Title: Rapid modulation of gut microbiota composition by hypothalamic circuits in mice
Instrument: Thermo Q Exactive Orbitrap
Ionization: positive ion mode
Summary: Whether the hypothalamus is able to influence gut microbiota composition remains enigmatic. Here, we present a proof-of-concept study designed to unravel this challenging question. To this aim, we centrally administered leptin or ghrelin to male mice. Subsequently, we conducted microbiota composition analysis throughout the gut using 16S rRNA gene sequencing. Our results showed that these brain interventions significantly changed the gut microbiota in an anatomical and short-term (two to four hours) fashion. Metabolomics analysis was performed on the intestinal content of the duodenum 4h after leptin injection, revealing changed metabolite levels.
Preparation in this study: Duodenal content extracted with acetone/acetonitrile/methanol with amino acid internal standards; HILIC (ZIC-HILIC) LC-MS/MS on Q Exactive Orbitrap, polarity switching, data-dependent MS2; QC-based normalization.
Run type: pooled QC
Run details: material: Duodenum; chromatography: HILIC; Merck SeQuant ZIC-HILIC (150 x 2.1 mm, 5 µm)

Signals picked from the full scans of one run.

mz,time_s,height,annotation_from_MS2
83.060,13,5.2e7,
95.060,13,6.7e6,C5H7N2+
132.102,36,3.6e6,C6H14NO2+
90.091,36,2.9e6,
118.086,36,2.6e6,C5H12NO2+
130.086,36,2.5e6,C6H12NO2+
81.045,45,1.5e7,
95.060,45,7.1e6,C5H7N2+
151.061,45,1.9e6,C6H7N4O+
520.508,55,2.2e6,C34H66NO2+
228.196,55,2.0e6,C13H26NO2+
207.159,59,1.9e6,
83.060,62,9.1e7,
152.107,69,1.5e7,C9H14NO+
81.045,69,1.1e7,C4H5N2+
130.086,69,2.1e6,C6H12NO2+
593.333,76,2.4e6,
595.349,79,1.2e7,
275.142,79,1.0e7,
261.126,82,3.0e6,C11H21N2O3S+
81.045,85,1.4e7,C4H5N2+
216.123,85,3.9e6,C10H18NO4+
195.123,85,3.3e6,
233.095,89,8.9e6,C9H17N2O3S+
259.111,89,8.5e6,C11H19N2O3S+
226.144,89,6.2e6,C12H20NO3+
279.137,89,1.8e6,
123.055,92,8.3e8,
219.080,92,1.1e8,C8H15N2O3S+
124.059,92,5.7e7,
426.321,92,5.1e6,
344.261,92,2.1e6,
342.238,92,1.9e6,
83.060,95,6.8e7,
205.064,95,9.8e6,C7H13N2O3S+
263.106,98,2.9e6,C10H19N2O4S+
220.118,102,1.9e7,pantothenic acid; C9H17NO5 [M+H]+
256.102,102,1.9e6,C8H18NO8+
153.066,105,3.9e6,C7H9N2O2+
716.566,105,2.1e6,C40H77NO9 [M+H]+
